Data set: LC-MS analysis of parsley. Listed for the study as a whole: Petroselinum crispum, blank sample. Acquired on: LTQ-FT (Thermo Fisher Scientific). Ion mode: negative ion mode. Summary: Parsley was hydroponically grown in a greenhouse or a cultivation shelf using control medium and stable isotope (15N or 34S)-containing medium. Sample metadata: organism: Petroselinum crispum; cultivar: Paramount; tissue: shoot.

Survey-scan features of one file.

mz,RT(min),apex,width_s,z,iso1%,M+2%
572.2560,55.60,2.8e4,12,-,-,-
819.2351,55.68,8.8e4,16,1,40,13
1201.3640,55.68,5.7e4,11,1,52,21
909.4345,55.68,3.0e4,11,1,49,-
979.3470,55.72,3.5e4,16,1,44,-
837.4132,55.72,2.6e4,25,1,53,-
799.3401,55.75,1.0e5,12,1,38,9
401.1817,55.75,1.0e5,16,1,22,-
355.1763,55.75,5.9e4,19,-,-,-
1103.2700,55.75,2.3e4,18,1,58,-
1245.4413,55.80,7.3e4,14,1,70,-
399.1660,55.80,4.0e4,16,-,-,-
829.2204,55.83,4.0e4,16,1,52,-
614.1932,55.83,2.9e4,16,-,-,-
637.1543,55.83,2.9e4,20,-,-,-
653.1278,55.83,2.9e4,14,-,-,-
552.7750,55.83,2.8e4,18,-,-,-
690.9677,55.83,2.6e4,21,-,-,-
616.1480,55.83,2.5e4,26,-,-,-
715.0972,55.83,2.1e4,7,-,-,-
123.0364,55.87,7.5e4,12,-,-,-
690.9802,55.87,5.0e4,12,-,-,-
1266.3230,55.87,4.2e4,22,-,-,-
921.2969,55.87,2.2e4,12,-,-,-
1253.3274,55.87,2.1e4,16,1,83,-
615.1975,55.91,6.4e4,19,-,-,-
615.1361,55.91,4.3e4,24,1,45,-
1285.2692,55.91,4.2e4,13,-,-,-
1269.3046,55.91,3.1e4,15,1,90,-
615.1268,55.91,3.0e4,19,-,-,-
612.3786,55.91,2.5e4,17,-,-,-
123.2372,55.91,2.4e4,17,-,-,-
615.0943,55.91,2.3e4,42,1,38,-
615.3424,55.91,2.3e4,14,-,-,-
923.2635,55.95,8.1e4,17,2,104,-
1035.3742,55.95,4.4e4,15,-,-,-
991.3478,55.95,3.6e4,13,-,-,-
871.3039,55.95,3.6e4,18,-,-,-
617.9893,55.95,2.8e4,19,-,-,-
1231.8546,55.98,9.6e4,12,1,36,-
615.1448,55.98,8.6e4,19,-,-,-
123.0365,55.98,7.0e4,10,-,-,-
1265.3206,55.98,6.4e4,20,-,-,-
618.6975,55.98,2.9e4,15,-,-,-
615.2204,55.98,2.4e4,19,-,-,-
502.5475,56.01,3.8e4,12,-,-,-
615.2113,56.01,3.5e4,19,-,-,-
394.8600,56.01,2.3e4,12,-,-,-
943.2688,56.05,1.0e5,14,1,51,-
1053.4231,56.05,7.0e4,12,-,-,-
616.1557,56.05,6.0e4,19,-,-,-
1231.2641,56.05,4.0e4,10,-,-,-
619.1830,56.05,3.6e4,19,-,-,-
614.9986,56.05,3.3e4,21,-,-,-
1087.2498,56.05,2.5e4,16,-,-,-
615.2533,56.05,2.2e4,15,-,-,-
520.8411,56.05,2.1e4,20,-,-,-
552.8014,56.08,6.4e4,16,-,-,-
614.2261,56.08,6.3e4,8,1,44,-
1335.3674,56.08,5.9e4,14,-,-,-
1202.3327,56.08,4.3e4,12,2,142,-
325.1787,56.08,3.4e4,16,-,-,-
425.2336,56.08,2.6e4,16,-,-,-
1173.8147,56.11,8.4e4,6,-,-,-
1032.2810,56.11,6.5e4,21,-,-,-
719.1838,56.11,5.1e4,12,-,-,-
349.0925,56.11,2.9e4,13,-,-,-
1173.3609,56.15,6.6e4,18,1,89,-
516.9772,56.15,5.6e4,46,-,-,-
1205.3371,56.15,5.2e4,16,-,-,-
448.2627,56.15,3.4e4,44,-,-,-
561.4917,56.15,2.9e4,10,-,-,-
865.2222,56.18,8.6e4,14,2,80,-
1277.3241,56.18,6.8e4,19,-,-,-
448.5418,56.18,4.6e4,34,-,-,-
1173.1864,56.18,2.3e4,13,-,-,-
1127.6507,56.22,1.2e5,38,-,-,-
1122.3756,56.22,1.1e5,38,-,-,-
995.3782,56.22,1.1e5,18,1,51,-
846.0781,56.22,8.6e4,46,-,-,-
1144.2914,56.22,8.4e4,14,2,86,-
482.1036,56.22,7.4e4,46,-,-,-
1354.0161,56.22,7.1e4,44,-,-,-
1343.9046,56.22,6.8e4,41,-,-,-
479.8540,56.22,6.2e4,41,-,-,-
557.1051,56.22,5.7e4,23,-,-,-
1234.4328,56.22,5.5e4,21,1,100,-
613.6957,56.22,4.9e4,42,-,-,-
957.1368,56.22,3.9e4,27,-,-,-
482.8583,56.22,3.8e4,36,-,-,-
517.2249,56.22,3.6e4,48,-,-,-
563.8372,56.27,1.2e5,48,-,-,-
959.3231,56.27,1.1e5,14,1,34,-
673.2268,56.27,1.1e5,46,-,-,-
677.0261,56.27,1.0e5,46,-,-,-
483.0742,56.27,9.3e4,44,-,-,-
1125.8870,56.27,8.8e4,40,-,-,-
469.1509,56.27,8.4e4,53,1,45,-
520.4660,56.27,8.3e4,46,2,50,-
841.1347,56.27,8.2e4,46,-,-,-
1124.5629,56.27,7.7e4,29,-,-,-
671.9700,56.27,7.1e4,42,-,-,-
1114.7014,56.27,6.6e4,29,-,-,-
519.5893,56.27,5.9e4,40,2,68,-
518.3421,56.27,5.6e4,44,-,-,-
345.4844,56.27,5.1e4,19,-,-,-
1351.3397,56.27,4.6e4,14,2,185,-
611.9562,56.27,4.6e4,42,-,-,-
516.2354,56.27,4.4e4,42,-,-,-
450.7892,56.27,4.0e4,48,-,-,-
745.5486,56.27,3.8e4,19,-,-,-
670.7190,56.27,3.8e4,31,-,-,-
1118.8864,56.27,3.7e4,48,-,-,-
554.2696,56.27,3.6e4,27,-,-,-
844.0935,56.27,3.3e4,48,-,-,-
557.2044,56.27,2.3e4,29,-,-,-
557.1966,56.27,2.3e4,36,-,-,-
516.4823,56.27,2.2e4,18,-,-,-
560.3259,56.31,1.2e5,46,-,-,-
519.2146,56.31,9.7e4,48,2,60,-
674.4884,56.31,9.3e4,36,-,-,-
520.7169,56.31,9.3e4,46,-,-,-
562.0761,56.31,9.0e4,48,-,-,-
675.7549,56.31,8.7e4,46,-,-,-
223.2616,56.31,8.4e4,25,-,-,-
1381.9087,56.31,8.3e4,19,-,-,-
480.4945,56.31,8.0e4,44,-,-,-
1116.3463,56.31,7.7e4,23,1,40,-
610.5720,56.31,7.6e4,46,-,-,-
517.3486,56.31,7.6e4,46,-,-,-
518.4666,56.31,7.4e4,36,2,85,-
520.3406,56.31,7.1e4,44,-,-,-
349.0930,56.31,6.5e4,27,-,-,-
502.5298,56.31,6.0e4,28,-,-,-
368.5223,56.31,5.5e4,23,-,-,-
611.6096,56.31,5.5e4,38,-,-,-
1126.9095,56.31,5.3e4,23,-,-,-
1106.1221,56.31,5.2e4,32,-,-,-
562.5154,56.31,5.2e4,36,-,-,-
518.7156,56.31,5.1e4,41,-,-,-
1116.3769,56.31,5.0e4,29,-,-,-
480.7085,56.31,4.7e4,41,-,-,-
517.4726,56.31,4.6e4,46,-,-,-
921.2832,56.31,4.5e4,14,-,-,-
345.4894,56.31,4.4e4,34,-,-,-
1116.4126,56.31,4.3e4,25,-,-,-
565.6095,56.31,4.3e4,34,-,-,-
1103.8617,56.31,4.2e4,27,-,-,-
1114.8963,56.31,3.9e4,21,2,171,-
1125.5845,56.31,3.9e4,29,-,-,-
521.0945,56.31,3.7e4,25,-,-,-
563.5431,56.31,3.4e4,39,-,-,-
1114.8663,56.31,2.9e4,23,-,-,-
368.5272,56.31,2.9e4,16,-,-,-
564.2793,56.31,2.7e4,15,-,-,-
747.0959,56.35,1.2e5,48,-,-,-
552.7824,56.35,1.1e5,28,-,-,-
560.7625,56.35,8.1e4,41,-,-,-
481.1369,56.35,7.8e4,40,-,-,-
615.7956,56.35,7.5e4,46,-,-,-
1348.9408,56.35,7.0e4,38,-,-,-
518.8403,56.35,6.5e4,42,-,-,-
517.9693,56.35,5.9e4,48,-,-,-
561.6375,56.35,5.7e4,39,-,-,-
518.0933,56.35,5.5e4,36,2,78,-
845.0855,56.35,5.3e4,36,-,-,-
483.7236,56.35,5.3e4,46,-,-,-
1114.2656,56.35,4.8e4,20,-,-,-
1394.7737,56.35,4.8e4,26,-,-,-
1115.5023,56.35,4.4e4,23,3,144,-
557.1602,56.35,4.4e4,38,-,-,-
557.0997,56.35,4.4e4,17,-,-,-
557.0906,56.35,4.3e4,30,-,-,-
557.0963,56.35,4.1e4,21,-,-,-
1117.1487,56.35,3.9e4,34,-,-,-
1395.2773,56.35,3.8e4,27,-,-,-
564.7214,56.35,3.7e4,21,-,-,-
559.0199,56.35,3.6e4,40,-,-,-
1115.5338,56.35,3.5e4,20,1,84,-
559.4544,56.35,3.5e4,32,-,-,-
1116.4425,56.35,3.4e4,25,-,-,-
557.1648,56.35,3.4e4,38,-,-,-
1127.9356,56.35,3.1e4,20,-,-,-
371.5370,56.35,3.0e4,22,-,-,-
1114.9262,56.35,3.0e4,23,2,205,-
1115.5690,56.35,2.8e4,25,-,-,-
1116.5335,56.35,2.6e4,20,-,-,-
561.3464,56.35,2.5e4,29,-,-,-
557.1825,56.35,2.5e4,36,-,-,-
557.0677,56.35,2.4e4,29,-,-,-
1115.6428,56.35,2.3e4,25,-,-,-
1115.1362,56.39,1.1e5,27,1,34,-
557.1520,56.39,7.6e4,34,-,-,-
966.1309,56.39,6.8e4,36,-,-,-
450.5070,56.39,5.8e4,46,-,-,-
1115.4727,56.39,5.2e4,20,1,48,-
751.7777,56.39,5.2e4,48,-,-,-
750.9938,56.39,5.1e4,38,-,-,-
1115.4433,56.39,4.6e4,25,1,61,-
554.8385,56.39,4.4e4,34,-,-,-
960.9711,56.39,4.3e4,41,-,-,-
480.1743,56.39,3.5e4,25,-,-,-
482.3192,56.39,3.4e4,25,-,-,-
1114.9859,56.39,3.4e4,27,1,66,-
557.0830,56.39,3.2e4,34,-,-,-
1107.1096,56.39,2.9e4,20,-,-,-
562.3691,56.39,2.7e4,36,-,-,-
1115.6114,56.39,2.6e4,22,-,-,-
1395.2348,56.39,2.5e4,20,-,-,-
1114.8082,56.39,2.2e4,26,-,-,-
1115.0913,56.43,6.3e4,25,-,-,-
1115.0612,56.43,5.1e4,23,3,132,-
840.1527,56.43,4.8e4,44,-,-,-
520.2154,56.43,4.5e4,46,-,-,-
516.7298,56.43,4.1e4,48,-,-,-
559.4406,56.43,3.9e4,34,-,-,-
1106.3959,56.43,3.7e4,17,-,-,-
563.2493,56.43,3.3e4,34,-,-,-
1114.9111,56.43,3.1e4,22,2,192,-
483.1832,56.43,2.6e4,17,-,-,-
1115.9609,56.43,2.4e4,15,2,115,-
690.9901,56.47,1.1e5,32,-,-,-
552.7930,56.47,1.0e5,21,-,-,-
614.2133,56.47,1.0e5,16,-,-,-
1105.5582,56.47,7.8e4,11,-,-,-
789.6970,56.47,7.3e4,16,-,-,-
480.8155,56.47,4.4e4,38,-,-,-
1115.0157,56.47,4.0e4,25,-,-,-
557.1567,56.47,3.9e4,38,-,-,-
559.8901,56.47,3.9e4,44,-,-,-
1116.3959,56.47,3.6e4,25,-,-,-
516.8533,56.47,3.6e4,48,-,-,-
564.1323,56.47,3.4e4,39,-,-,-
557.1702,56.47,3.4e4,36,-,-,-
557.0867,56.47,3.1e4,27,-,-,-
560.0207,56.47,2.8e4,36,-,-,-
1116.5185,56.47,2.6e4,9,-,-,-
557.0426,56.47,2.5e4,23,-,-,-
558.5860,56.47,2.4e4,38,-,-,-
111.4279,56.50,8.7e4,36,-,-,-
847.0740,56.50,6.5e4,44,-,-,-
839.1732,56.50,6.2e4,48,-,-,-
481.7809,56.50,4.5e4,48,-,-,-
1129.4214,56.50,4.3e4,34,-,-,-
449.3822,56.50,3.6e4,44,-,-,-
397.6394,56.50,3.1e4,11,-,-,-
449.9440,56.50,3.0e4,15,-,-,-
1173.3694,56.50,3.0e4,10,-,-,-
1121.2821,56.50,2.5e4,42,-,-,-
515.1480,56.54,6.5e4,10,-,-,-
691.1529,56.54,5.7e4,34,1,47,-
325.1707,56.54,4.2e4,55,-,-,-
747.8708,56.54,3.5e4,22,-,-,-
1114.9560,56.54,2.9e4,27,-,-,-
557.2053,56.54,2.8e4,15,-,-,-
557.0724,56.54,2.4e4,25,-,-,-
557.1878,56.54,2.4e4,34,-,-,-
561.4910,56.54,2.4e4,17,-,-,-
557.1894,56.54,2.3e4,15,-,-,-
1114.6374,56.54,2.3e4,11,-,-,-
557.2137,56.54,2.2e4,25,-,-,-
690.9609,56.57,7.2e4,13,-,-,-
614.1824,56.57,6.2e4,30,-,-,-
690.9495,56.57,5.5e4,10,-,-,-
552.7669,56.57,5.2e4,32,-,-,-
655.0986,56.57,4.7e4,34,-,-,-
368.5128,56.57,3.7e4,6,-,-,-
557.0540,56.57,2.5e4,29,-,-,-
394.8357,56.57,2.3e4,10,-,-,-
1114.6742,56.57,2.1e4,13,-,-,-
614.1918,56.61,6.8e4,13,-,-,-
1169.1885,56.61,6.3e4,15,1,39,-
1207.2814,56.61,6.0e4,38,1,64,-
552.7741,56.61,4.7e4,17,-,-,-
557.2709,56.61,4.0e4,38,-,-,-
1139.2290,56.61,3.4e4,8,-,-,-
325.1599,56.61,3.2e4,10,-,-,-
502.5183,56.61,2.5e4,15,-,-,-
557.1478,56.64,9.2e4,32,-,-,-
552.7603,56.64,4.8e4,15,-,-,-
557.1712,56.64,2.5e4,17,-,-,-
921.2537,56.64,2.2e4,19,-,-,-
769.1637,56.68,2.4e4,11,-,-,-
1168.1800,56.68,2.2e4,13,-,-,-
1153.2252,56.71,4.8e4,19,1,58,33
1137.2528,56.71,3.8e4,19,-,-,-
793.1996,56.71,2.3e4,9,-,-,-
1030.2734,56.78,9.8e4,22,-,-,-
629.2619,56.82,9.5e4,15,1,38,7
671.4016,56.82,2.1e4,18,-,-,-
1145.2804,56.86,2.7e4,18,1,74,-
957.3050,56.90,2.8e4,27,1,43,-
943.2676,56.93,4.7e4,16,1,47,18
661.2877,56.93,2.1e4,16,1,34,-
787.2452,56.97,3.4e4,16,1,49,-
605.1514,56.97,2.5e4,129,-,-,-
587.1404,57.08,9.0e4,27,1,31,-
749.1937,57.08,2.2e4,17,1,42,-
757.4013,57.12,2.7e4,20,1,42,-
594.1299,57.19,7.9e4,18,2,62,-
572.1355,57.19,6.3e4,16,2,61,-
577.2289,57.30,1.2e5,16,1,30,6
649.1405,57.30,8.3e4,214,-,-,-
801.2039,57.34,2.3e4,24,1,47,-
483.2447,57.38,8.6e4,14,1,22,-
437.2391,57.38,2.3e4,17,1,23,-
650.1440,57.42,2.6e4,214,-,-,-
855.2353,57.50,4.9e4,14,1,44,9
613.2498,57.58,6.0e4,16,1,35,9
589.3227,57.58,2.6e4,16,1,35,-
833.2513,57.62,4.9e4,16,1,41,10
861.2460,57.77,3.8e4,16,1,48,12
1087.3100,57.81,2.5e4,19,1,59,19
349.0928,57.89,1.1e5,21,1,20,-
577.2868,57.89,2.2e4,17,1,30,-
1029.2680,57.93,6.2e4,30,1,59,18
659.2356,57.93,4.8e4,21,1,35,6
925.4812,57.97,2.5e4,14,1,62,19
1205.3373,58.09,2.6e4,14,1,69,28
735.2150,58.28,4.0e4,25,1,44,11
721.2707,58.28,3.2e4,14,1,35,-
857.2515,58.35,4.7e4,16,1,43,12
673.3074,58.43,2.2e4,14,1,36,-
669.3853,58.51,3.9e4,17,1,34,12
949.3136,58.55,2.9e4,12,1,44,17
577.2869,58.59,2.6e4,17,1,27,-
689.3020,58.59,2.3e4,20,1,34,-
525.2344,58.63,2.2e4,17,1,23,-
497.2603,58.67,3.0e4,40,-,-,-
659.2717,58.71,4.6e4,17,1,33,-
674.2749,58.71,4.0e4,19,1,31,12
379.1973,58.79,5.8e4,17,1,19,-
979.3252,58.79,4.6e4,14,1,57,13
779.1820,58.79,4.5e4,17,1,38,9
327.2176,58.79,4.4e4,19,1,20,-
377.1816,58.79,2.5e4,19,-,-,-
933.3188,58.79,2.3e4,14,1,50,56
755.3705,58.83,8.5e4,12,1,29,9
333.1918,58.83,6.8e4,17,1,17,-
689.2081,58.90,6.0e4,16,1,31,5
735.2138,58.90,3.6e4,19,1,43,7
599.2709,58.98,4.9e4,19,1,30,-
763.2086,59.14,5.3e4,19,1,34,10
699.2499,59.14,2.4e4,38,1,34,11
577.2867,59.14,2.1e4,19,1,23,-
327.2176,59.26,1.0e5,19,1,18,-
1173.3105,59.26,2.8e4,74,1,73,-
1017.4403,59.26,2.6e4,17,1,45,-
845.2514,59.30,3.2e4,19,1,44,10
981.3046,59.42,6.1e4,17,1,50,15
765.2243,59.54,2.6e4,22,1,37,-
1029.2680,59.79,4.0e4,85,1,55,17
571.2032,59.79,3.0e4,20,1,30,-
925.4800,59.83,3.3e4,15,1,51,12
1287.5644,60.20,8.8e4,15,1,77,35
706.2726,60.20,7.9e4,19,1,36,7
659.2716,60.20,3.8e4,29,1,36,8
679.2535,60.20,3.2e4,19,1,40,29
845.2513,60.36,3.2e4,17,1,38,-
627.2459,60.41,3.0e4,20,1,37,-
405.2129,60.53,1.0e5,17,1,18,-
359.2074,60.53,8.7e4,17,1,18,-
403.1973,60.53,5.4e4,17,-,-,-
1035.3349,60.94,4.9e4,15,1,49,17
487.2547,60.94,2.1e4,18,1,26,-
933.3392,61.07,6.7e4,20,1,49,14
523.2184,61.45,3.1e4,15,1,31,-
793.4372,61.49,6.6e4,17,1,42,10
839.4430,61.49,4.8e4,15,1,45,9
579.2444,61.53,2.2e4,15,-,-,-
557.2600,61.74,3.2e4,17,1,33,-
933.3393,61.74,2.3e4,19,1,49,16
579.2445,61.94,3.6e4,17,1,31,-
563.2031,61.94,2.2e4,20,1,30,-
513.1400,62.02,2.6e4,35,1,26,-
855.3863,62.52,2.6e4,15,1,34,12
643.2600,62.61,3.8e4,15,1,34,7
1032.4955,63.08,6.6e4,26,1,48,14
563.2032,63.33,2.3e4,20,1,34,-
363.1810,63.76,4.3e4,21,1,21,-
703.1658,63.85,2.2e4,31,1,35,9
1002.4846,64.02,7.6e4,34,1,50,13
559.2757,64.53,2.5e4,18,1,28,-
235.1010,64.57,2.2e4,25,1,10,-
647.3281,65.04,5.0e4,15,1,32,5
809.2295,65.16,3.9e4,18,1,40,-
775.2445,65.29,6.1e4,18,1,35,9
641.2612,65.33,9.1e4,15,1,31,6
309.0436,65.85,2.1e4,31,1,15,-
972.4747,66.15,2.8e4,23,1,50,13
859.2813,66.19,3.2e4,18,1,50,12
1014.4847,66.23,3.8e4,28,1,51,16
309.2069,66.23,2.5e4,26,1,20,-
693.3327,66.27,7.1e4,18,1,33,7
986.4905,67.52,3.8e4,21,1,46,14
883.4172,68.04,3.8e4,18,1,40,12
695.3482,68.72,8.3e4,18,1,34,8
632.3008,69.82,2.6e4,19,1,36,7
972.4745,69.91,2.4e4,19,1,48,13
923.3128,70.04,2.3e4,29,1,47,19
